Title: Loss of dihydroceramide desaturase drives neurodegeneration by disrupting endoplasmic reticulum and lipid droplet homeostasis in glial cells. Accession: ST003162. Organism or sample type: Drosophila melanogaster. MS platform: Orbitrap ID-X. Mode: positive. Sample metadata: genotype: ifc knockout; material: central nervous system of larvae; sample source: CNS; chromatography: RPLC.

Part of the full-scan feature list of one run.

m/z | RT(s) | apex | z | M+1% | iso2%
836.770 | 1349 | 1.0e5 | 1 | 50 | 18
876.801 | 1350 | 9.8e4 | 1 | 62 | 23
797.663 | 1351 | 1.7e5 | 1 | 50 | 16
862.786 | 1351 | 1.6e5 | 1 | 62 | 19
994.330 | 1351 | 4.3e4 | 1 | 88 | 79
813.637 | 1351 | 3.3e4 | 1 | 52 | -
1022.342 | 1352 | 3.0e4 | 1 | 62 | -
889.805 | 1353 | 1.2e5 | - | - | -
859.750 | 1354 | 3.3e4 | 1 | 55 | -
902.817 | 1354 | 1.3e5 | 1 | 67 | 24
888.801 | 1355 | 2.0e5 | - | - | -
890.808 | 1355 | 4.7e4 | - | - | -
839.652 | 1355 | 4.3e4 | 1 | 51 | -
873.773 | 1358 | 2.0e5 | 1 | 32 | -
849.694 | 1358 | 1.1e5 | 1 | 57 | -
914.817 | 1358 | 9.7e4 | - | - | -
928.832 | 1360 | 6.4e4 | 1 | 73 | -
915.820 | 1362 | 5.7e4 | - | - | -
808.738 | 1363 | 3.3e4 | 1 | 51 | -
940.832 | 1363 | 6.5e4 | 1 | 61 | -
954.848 | 1363 | 4.0e4 | 1 | 85 | 29
898.786 | 1364 | 2.1e5 | 1 | 64 | 23
780.707 | 1364 | 4.0e4 | 1 | 55 | -
907.729 | 1365 | 8.7e4 | - | - | -
875.710 | 1365 | 7.6e4 | 1 | 67 | -
921.744 | 1365 | 6.8e4 | 1 | 67 | 29
885.673 | 1365 | 6.4e4 | 1 | 61 | 27
950.796 | 1365 | 5.4e4 | 1 | 85 | 44
908.749 | 1365 | 2.2e5 | 1 | 72 | 26
897.769 | 1365 | 3.3e4 | - | - | -
806.723 | 1367 | 5.1e4 | - | - | -
924.801 | 1368 | 3.7e4 | 1 | 65 | -
896.770 | 1368 | 4.8e4 | - | - | -
834.754 | 1368 | 3.2e4 | 1 | 67 | -
770.706 | 1370 | 3.5e4 | 1 | 58 | -
832.739 | 1370 | 3.5e4 | 1 | 55 | -
728.659 | 1371 | 5.8e4 | 1 | 72 | -
700.627 | 1371 | 5.3e4 | 1 | 58 | -
1068.348 | 1372 | 4.2e4 | 1 | 95 | 78
768.707 | 1378 | 7.1e4 | 1 | 51 | -
864.801 | 1378 | 1.3e5 | 1 | 60 | -
799.679 | 1378 | 1.3e5 | 1 | 60 | 16
878.817 | 1379 | 8.6e4 | 1 | 64 | -
892.823 | 1380 | 7.2e4 | - | - | -
841.668 | 1380 | 6.7e4 | - | - | -
861.766 | 1380 | 5.1e4 | 1 | 57 | -
910.671 | 1381 | 3.3e4 | 1 | 60 | -
842.671 | 1381 | 4.0e4 | 1 | 34 | -
932.855 | 1382 | 6.5e4 | - | - | -
887.781 | 1382 | 7.1e4 | - | - | -
903.817 | 1383 | 3.2e4 | - | - | -
936.687 | 1383 | 3.0e4 | - | - | -
867.684 | 1383 | 7.0e4 | 1 | 56 | 22
888.784 | 1384 | 3.0e4 | - | - | -
877.725 | 1386 | 1.2e5 | - | - | -
321.129 | 1386 | 3.5e4 | - | - | -
956.864 | 1386 | 9.1e4 | 1 | 66 | 24
942.848 | 1387 | 1.3e5 | 1 | 76 | 23
878.729 | 1387 | 7.2e4 | - | - | -
473.265 | 1387 | 5.0e4 | - | - | -
1142.368 | 1387 | 3.3e4 | - | - | -
1143.368 | 1389 | 3.8e4 | 1 | 92 | 67
782.723 | 1389 | 4.3e4 | - | - | -
903.741 | 1390 | 3.4e4 | 1 | 69 | -
968.864 | 1390 | 3.3e4 | 1 | 80 | 34
898.786 | 1391 | 1.5e5 | 1 | 73 | -
926.817 | 1391 | 1.1e5 | 1 | 69 | 32
810.754 | 1391 | 3.7e4 | - | - | -
808.739 | 1391 | 6.9e4 | - | - | -
837.773 | 1391 | 3.1e4 | - | - | -
836.770 | 1392 | 5.5e4 | - | - | -
1248.357 | 1393 | 1.1e5 | - | - | -
834.754 | 1393 | 5.6e4 | 1 | 60 | -
862.785 | 1393 | 4.5e4 | 1 | 70 | -
809.742 | 1393 | 3.6e4 | - | - | -
1247.358 | 1394 | 1.9e5 | - | - | -
1249.356 | 1394 | 5.9e4 | 1 | 36 | 18
860.770 | 1396 | 3.1e4 | - | - | -
825.773 | 1402 | 4.2e4 | 1 | 31 | -
796.738 | 1403 | 8.3e4 | 1 | 65 | 22
892.832 | 1403 | 1.3e5 | 1 | 63 | 24
827.710 | 1403 | 1.0e5 | 1 | 51 | 16
906.848 | 1403 | 1.0e5 | 1 | 49 | 19
889.797 | 1404 | 4.0e4 | 1 | 50 | -
905.829 | 1405 | 4.2e4 | - | - | -
869.699 | 1405 | 4.9e4 | 1 | 65 | -
895.715 | 1405 | 4.5e4 | - | - | -
944.864 | 1406 | 2.2e5 | 1 | 71 | 26
958.879 | 1406 | 1.7e5 | 1 | 66 | 29
915.813 | 1406 | 3.0e4 | - | - | -
900.801 | 1409 | 2.2e5 | 1 | 66 | -
928.832 | 1409 | 1.8e5 | 1 | 62 | 21
970.879 | 1409 | 4.9e4 | 1 | 70 | -
905.757 | 1409 | 3.9e4 | 1 | 64 | -
1347.431 | 1409 | 3.2e4 | - | - | -
984.895 | 1409 | 3.6e4 | 1 | 71 | -
225.209 | 1411 | 3.3e4 | - | - | -
811.758 | 1411 | 4.2e4 | 1 | 35 | -
810.754 | 1413 | 7.0e4 | - | - | -
838.785 | 1413 | 5.6e4 | 1 | 66 | 24
